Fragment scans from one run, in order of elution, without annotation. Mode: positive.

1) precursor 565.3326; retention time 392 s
strong (>30%): 104.107 509.264 563.357
medium (5-30%): 363.286 510.268
weak (<5%): 179.109 535.812

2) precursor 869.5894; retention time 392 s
strong (>30%): 869.583
medium (5-30%): 104.108 518.327 544.338 568.344
weak (<5%): 485.257 867.580

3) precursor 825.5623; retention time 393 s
strong (>30%): 825.554
medium (5-30%): 104.108 184.072 486.272 528.334 679.148

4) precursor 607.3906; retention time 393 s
strong (>30%): 607.385
medium (5-30%): 104.109 159.140 177.114 544.346 604.379
weak (<5%): 89.058 133.085 445.220 504.267 505.292 545.366 560.290

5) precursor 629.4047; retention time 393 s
strong (>30%): 629.399
medium (5-30%): 104.107 569.338 583.293

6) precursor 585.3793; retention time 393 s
strong (>30%): 585.371
medium (5-30%): 103.075 104.109 147.102 582.864 583.291
weak (<5%): 64.981 89.062 159.143 518.334 519.321 558.017 582.361 583.338

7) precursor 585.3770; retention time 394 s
strong (>30%): 585.370
medium (5-30%): 518.315 582.869
weak (<5%): 104.108 177.113 524.274 558.026 582.365

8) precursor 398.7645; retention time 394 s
strong (>30%): 319.196 321.210 337.204 338.207 339.222
medium (5-30%): 97.066 125.001 163.014 165.033 184.073 311.188 320.201 340.226 383.331

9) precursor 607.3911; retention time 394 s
strong (>30%): 607.388
medium (5-30%): 145.125 166.088 431.928 475.208 592.684

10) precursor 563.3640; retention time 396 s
strong (>30%): 563.358
medium (5-30%): 457.215 475.213
weak (<5%): 147.101 288.925 319.095 476.212 478.326 518.258 538.673

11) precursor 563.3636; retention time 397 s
strong (>30%): 563.361
medium (5-30%): 104.106 560.346
weak (<5%): 133.088 147.103 475.215 502.451 504.344 518.253 547.555

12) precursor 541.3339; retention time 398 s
strong (>30%): 104.108 485.268
medium (5-30%): 86.097 339.293 486.270 504.350 511.795 541.335
weak (<5%): 512.300

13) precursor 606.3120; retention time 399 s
strong (>30%): 104.108 504.278
medium (5-30%): 86.097 445.204 457.205 457.716 485.266 486.272 501.232 508.761 509.253 545.338 560.311 606.309

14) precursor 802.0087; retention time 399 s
strong (>30%): 104.108 544.340 802.011
medium (5-30%): 105.113 184.076 485.283 541.335 541.835 545.347 546.352 655.146
weak (<5%): 504.353 522.359 560.809

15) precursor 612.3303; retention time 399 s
strong (>30%): 104.108 485.265 544.343
medium (5-30%): 86.098 146.984 184.073 349.126 486.271 508.753 544.285 545.345 596.884

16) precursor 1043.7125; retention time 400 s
strong (>30%): 522.359 1043.715
medium (5-30%): 104.109 523.361 544.338 625.453
weak (<5%): 524.359 545.342

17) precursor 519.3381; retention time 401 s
strong (>30%): 104.107 184.074
medium (5-30%): 504.345 519.331
weak (<5%): 185.077 339.290

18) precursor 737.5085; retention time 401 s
strong (>30%): 184.074 737.502
medium (5-30%): 185.076 311.159 586.168 702.444 734.565
weak (<5%): 702.956

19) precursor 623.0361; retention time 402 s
strong (>30%): 540.007 623.031
medium (5-30%): 373.971 393.969 413.976 415.969 455.984 475.993 477.990 541.010 558.016
weak (<5%): 331.957 353.951 457.986

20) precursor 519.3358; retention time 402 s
strong (>30%): 104.107 184.073 519.332
medium (5-30%): 258.106 504.346
weak (<5%): 86.097 185.074 339.289 459.244 505.344

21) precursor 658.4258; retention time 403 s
strong (>30%): 658.417
medium (5-30%): 104.105 133.084
weak (<5%): 544.330

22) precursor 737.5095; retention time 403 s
strong (>30%): 184.073 737.499
medium (5-30%): 86.094 185.079 186.080 734.571 735.566
weak (<5%): 313.903 587.172

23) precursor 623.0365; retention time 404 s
strong (>30%): 540.006 623.032
medium (5-30%): 283.016 331.956 351.958 393.969 413.976 415.970 455.985 475.994 477.992 478.994 541.007 558.020

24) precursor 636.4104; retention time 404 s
strong (>30%): 636.404
medium (5-30%): 89.061 103.074 575.315 633.391
weak (<5%): 133.086 521.295 616.338

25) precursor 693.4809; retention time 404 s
strong (>30%): 693.479
medium (5-30%): 184.076 455.441 553.429 575.318
weak (<5%): 645.185

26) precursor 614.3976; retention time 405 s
strong (>30%): 614.391
medium (5-30%): 89.062 133.086 544.331 545.343 611.333 611.904

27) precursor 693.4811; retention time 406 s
strong (>30%): 693.479
medium (5-30%): 184.073 478.329 625.756 658.437

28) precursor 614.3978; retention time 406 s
strong (>30%): 614.393
medium (5-30%): 89.060
weak (<5%): 133.086 177.105 189.157 477.310 532.339

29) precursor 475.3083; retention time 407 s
strong (>30%): 475.306
medium (5-30%): 473.308
weak (<5%): 360.853 391.820 472.764

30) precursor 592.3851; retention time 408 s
strong (>30%): 592.378
medium (5-30%): 147.103 177.112 184.074 590.381
weak (<5%): 104.107 133.082 255.054 330.895 415.240 437.770 555.220

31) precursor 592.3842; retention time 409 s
strong (>30%): 184.072 592.383
medium (5-30%): 133.089 191.124 589.363
weak (<5%): 129.090 161.114 452.339

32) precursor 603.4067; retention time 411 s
strong (>30%): 341.305
medium (5-30%): 155.011 342.308
weak (<5%): 317.062 343.312 421.264 583.330

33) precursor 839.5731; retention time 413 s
strong (>30%): 184.073 839.572
medium (5-30%): 86.095 146.984 478.326 575.505 577.520 780.542 782.577 797.528
weak (<5%): 576.541 780.585 836.634

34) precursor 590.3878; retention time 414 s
strong (>30%): 104.106 184.073
medium (5-30%): 86.096 185.073 292.235 360.967 422.217 479.316 495.269 513.285 514.997 573.375 588.360 590.385

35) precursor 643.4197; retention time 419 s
strong (>30%): 643.412
medium (5-30%): 89.061 104.107 161.113 440.887 461.354 481.335 544.822 546.340 570.821 640.948

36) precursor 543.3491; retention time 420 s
strong (>30%): 146.982 341.305 487.279
medium (5-30%): 104.107 184.074 240.101 488.283 543.356
weak (<5%): 86.096 257.174 339.221 342.308 441.289 540.322

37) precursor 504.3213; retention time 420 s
strong (>30%): 461.265
medium (5-30%): 120.969 195.003 341.306 342.310 381.298 443.255 462.267 504.327
weak (<5%): 105.058 309.204 335.213

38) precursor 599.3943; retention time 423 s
strong (>30%): 599.390
medium (5-30%): 89.061 104.109 133.086 146.091 147.103 159.137 164.114 177.117 417.132 487.287 510.770

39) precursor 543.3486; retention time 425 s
strong (>30%): 104.108 487.285
medium (5-30%): 341.308 488.287 506.366 513.812 514.315 543.350
weak (<5%): 86.098 105.112 146.983

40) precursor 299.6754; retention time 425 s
strong (>30%): 104.108 112.992 184.077
medium (5-30%): 86.098 131.004 136.931 162.948 163.017 180.961 192.960 210.971 240.032 240.100 296.060

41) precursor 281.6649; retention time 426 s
strong (>30%): 104.108 112.992 184.074
medium (5-30%): 86.098 118.920 125.001 131.002 136.931 139.032 162.947 166.064 180.957 192.957 210.969

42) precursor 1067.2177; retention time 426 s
strong (>30%): 104.107 546.356
medium (5-30%): 524.375 547.355 1067.224
weak (<5%): 525.369 526.380

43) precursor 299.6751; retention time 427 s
strong (>30%): 104.108 112.990 184.073
medium (5-30%): 71.088 86.096 118.920 125.000 131.000 136.931 162.948 180.955 210.966 228.976 240.092

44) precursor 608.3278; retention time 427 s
strong (>30%): 104.108 506.291
medium (5-30%): 162.947 268.030 321.210 459.217 460.227 465.226 477.236 478.329 487.276 488.287 562.321 608.326

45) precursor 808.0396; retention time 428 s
strong (>30%): 184.073
medium (5-30%): 104.108 546.354 804.546
weak (<5%): 805.537

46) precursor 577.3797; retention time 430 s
strong (>30%): 89.061 95.091 133.085 147.099 177.115 237.224 515.083 528.288 574.366 575.496

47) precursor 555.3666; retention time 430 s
strong (>30%): 555.363
medium (5-30%): 89.061 133.084 331.152 350.897 478.324
weak (<5%): 165.081

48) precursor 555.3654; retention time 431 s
strong (>30%): 555.358
medium (5-30%): 104.106 210.785 267.115 285.210 367.185 437.202 478.344 485.208 501.294 506.302 519.248 552.402 553.391

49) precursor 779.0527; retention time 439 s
strong (>30%): 184.074 721.479 722.480 723.502
medium (5-30%): 146.982 185.079 478.331 597.507 598.483 599.504 600.494 651.945 724.510 779.044

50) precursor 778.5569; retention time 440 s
strong (>30%): 184.072 721.479 723.488
medium (5-30%): 86.097 146.981 185.074 504.339 524.316 597.492 598.484 599.500 722.483 724.500 778.554

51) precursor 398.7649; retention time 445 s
strong (>30%): 319.194 321.209 337.206 339.221
medium (5-30%): 86.096 125.000 163.014 295.197 313.205 320.198 331.217 338.209 340.227 357.232

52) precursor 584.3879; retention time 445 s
strong (>30%): 584.384
medium (5-30%): 177.125 263.170 440.347 478.334 582.713
weak (<5%): 475.254

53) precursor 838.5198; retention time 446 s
strong (>30%): 184.073
medium (5-30%): 478.331 502.337 504.340 575.498 577.521 578.518 721.472 780.552 781.559 782.573 783.574 834.596 836.610

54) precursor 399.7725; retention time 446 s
strong (>30%): 319.194 321.210 337.205 339.221
medium (5-30%): 86.097 125.000 163.016 295.193 313.207 320.195 331.213 338.206 340.222 357.229

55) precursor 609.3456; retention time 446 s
strong (>30%): 609.340
medium (5-30%): 606.395
weak (<5%): 109.066 165.096 184.074 283.078 561.267 570.455 606.893 607.320 607.397

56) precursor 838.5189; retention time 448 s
strong (>30%): 184.074 577.516 780.553
medium (5-30%): 185.079 478.336 502.323 575.510 597.486 722.479 724.495 781.547 782.568 834.497 836.614

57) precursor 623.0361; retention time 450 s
strong (>30%): 184.073 477.991 540.006 623.033
medium (5-30%): 125.992 331.957 393.971 413.974 415.969 455.987 457.982 475.993 541.010 558.017

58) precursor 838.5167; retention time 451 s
strong (>30%): 184.074 782.568
medium (5-30%): 146.985 185.075 478.328 502.338 575.502 577.513 721.488 723.483 780.549 781.555 783.564 836.615

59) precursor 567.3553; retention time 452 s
strong (>30%): 567.347
medium (5-30%): 321.207 339.225 419.255 478.332
weak (<5%): 104.106 337.206 479.344 493.276

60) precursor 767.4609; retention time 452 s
strong (>30%): 184.073
medium (5-30%): 86.097 185.075 186.077 767.458
weak (<5%): 146.984 478.326 479.327 723.493 763.589

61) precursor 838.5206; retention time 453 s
strong (>30%): 184.073
medium (5-30%): 478.328 502.327 504.349 575.513 576.511 577.510 721.471 723.485 780.551 781.556 782.571 836.496 836.619

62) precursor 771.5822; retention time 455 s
strong (>30%): 184.074
medium (5-30%): 185.075 758.562 760.588 761.592 768.585
weak (<5%): 478.325 759.582 768.447

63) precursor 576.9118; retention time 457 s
strong (>30%): 319.193 478.327 479.334
medium (5-30%): 320.197 321.209 337.207 339.221 355.220 393.234 398.761 400.269 503.333 504.339 529.209

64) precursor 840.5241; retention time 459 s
strong (>30%): 184.073 780.550 782.567
medium (5-30%): 479.333 576.506 578.522 597.489 721.478 722.482 723.487 781.549 783.571 836.610 837.615

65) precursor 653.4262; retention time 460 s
strong (>30%): 653.424
medium (5-30%): 184.075 478.333
weak (<5%): 337.207 479.333 490.303 504.340 650.430 650.495 651.421

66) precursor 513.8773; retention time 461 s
strong (>30%): 319.194 321.212 337.207 339.219 478.331 479.330
medium (5-30%): 320.198 338.206 398.756 399.262 504.344
weak (<5%): 341.226 357.239 399.764

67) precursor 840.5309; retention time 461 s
strong (>30%): 184.074 780.551
medium (5-30%): 478.329 502.328 577.517 721.475 723.497 781.560 782.569 783.576 836.609 837.616 837.672 838.508

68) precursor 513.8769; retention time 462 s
strong (>30%): 337.207 339.220 478.329
medium (5-30%): 319.197 320.208 321.209 322.216 338.213 340.225 399.764 479.335
weak (<5%): 184.072 295.193 399.262

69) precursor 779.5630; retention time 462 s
strong (>30%): 184.072 721.478 722.483 723.493
medium (5-30%): 86.096 185.077 478.330 597.483 598.496 599.507 651.934 724.500 777.560 778.048

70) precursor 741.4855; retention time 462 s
strong (>30%): 184.074 603.535
medium (5-30%): 171.100 229.144 239.166 257.174 297.206 313.273 409.257 427.270 485.321 599.493 604.540 741.478

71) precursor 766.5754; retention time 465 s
strong (>30%): 184.074
medium (5-30%): 185.077 186.077 763.597
weak (<5%): 124.998 762.593

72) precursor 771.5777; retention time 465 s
strong (>30%): 184.074
medium (5-30%): 185.075 758.569 759.571 760.585 761.601 769.591 771.581
weak (<5%): 627.538 721.460 722.532 762.594 766.577 768.572

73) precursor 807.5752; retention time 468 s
strong (>30%): 184.074
weak (<5%): 185.074 804.553 807.564

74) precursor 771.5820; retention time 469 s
strong (>30%): 184.073
medium (5-30%): 185.076 758.563 759.598 760.581 768.578
weak (<5%): 138.094 478.327 627.532 721.489 762.594

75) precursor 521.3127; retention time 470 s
strong (>30%): 521.309
medium (5-30%): 184.072 337.205
weak (<5%): 159.078 321.227 339.216 478.324 483.375 519.253

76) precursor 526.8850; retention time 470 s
strong (>30%): 478.330
medium (5-30%): 184.074 319.195 320.198 321.207 322.215 337.201 338.209 339.220 340.221 399.769 479.333 480.336
weak (<5%): 357.236

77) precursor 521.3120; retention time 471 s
strong (>30%): 521.310
medium (5-30%): 184.073 319.197 337.204 478.331
weak (<5%): 86.097 121.100 163.016 181.025 293.171 295.197 321.221 331.209 339.223

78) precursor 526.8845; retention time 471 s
strong (>30%): 319.195 321.209 337.207 339.222 478.328 479.331
medium (5-30%): 184.075 295.195 331.215 338.204 357.236 398.763 399.772 524.366

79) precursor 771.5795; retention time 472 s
strong (>30%): 184.073
medium (5-30%): 185.074 723.490 755.486 756.512 758.572 759.577 760.579 761.602 767.586 768.579
weak (<5%): 721.488 769.384 769.611

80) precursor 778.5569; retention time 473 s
strong (>30%): 184.074 721.480 722.483 723.495
medium (5-30%): 86.095 146.985 597.484 598.483 599.497 637.573 651.434 724.499 774.661 778.552

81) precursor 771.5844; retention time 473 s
strong (>30%): 184.074
medium (5-30%): 133.085 185.078 755.497 755.564 756.502 758.571 759.575 760.584 761.585 768.590 769.594
weak (<5%): 191.124 585.380

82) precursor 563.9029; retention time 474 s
strong (>30%): 478.329 479.334
medium (5-30%): 313.206 319.196 321.210 322.213 331.214 337.205 338.209 339.220 398.762 399.774 502.330 504.339

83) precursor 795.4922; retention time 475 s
strong (>30%): 184.073 795.482
medium (5-30%): 353.265
weak (<5%): 86.097 89.059 146.981 463.166 504.341

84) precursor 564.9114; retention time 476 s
strong (>30%): 337.205 478.329 479.331
medium (5-30%): 313.210 319.195 321.206 322.217 331.212 339.223 398.760 399.765 400.264 504.348 548.377

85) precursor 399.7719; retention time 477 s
strong (>30%): 319.193 321.209 337.206 338.208 339.220
medium (5-30%): 86.096 125.001 163.015 295.194 313.206 322.214 331.215 340.221 357.231

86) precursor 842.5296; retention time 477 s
strong (>30%): 184.073 780.550 781.550 782.568 783.573 839.513 840.518
medium (5-30%): 478.333 575.513 578.513 599.510 722.490 723.496 842.518

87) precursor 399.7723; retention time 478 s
strong (>30%): 319.195 321.210 337.205 339.220
medium (5-30%): 163.015 184.072 295.193 313.204 320.196 322.216 331.214 338.211 340.223 357.233

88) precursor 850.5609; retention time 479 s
strong (>30%): 184.073 780.554 781.561 782.566
medium (5-30%): 146.984 185.077 577.519 599.512 721.475 723.492 724.506 783.567 784.576 848.522

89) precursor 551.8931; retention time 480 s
strong (>30%): 337.205 339.221 478.328
medium (5-30%): 86.096 184.071 242.805 319.196 321.209 331.221 399.775 419.258 479.330 504.342
weak (<5%): 338.209

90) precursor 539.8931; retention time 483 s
strong (>30%): 478.330 479.334
medium (5-30%): 295.191 319.195 320.200 321.210 337.206 338.204 339.220 357.235 398.764 504.349 537.279
weak (<5%): 340.226

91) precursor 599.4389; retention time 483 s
strong (>30%): 319.194 337.205
medium (5-30%): 320.196 338.208 339.211
weak (<5%): 266.107 355.216 558.010 596.401

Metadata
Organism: Homo sapiens
Acquired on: maXis
Sample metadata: clinical group: inflammatory bowel disease; material: blood serum
Data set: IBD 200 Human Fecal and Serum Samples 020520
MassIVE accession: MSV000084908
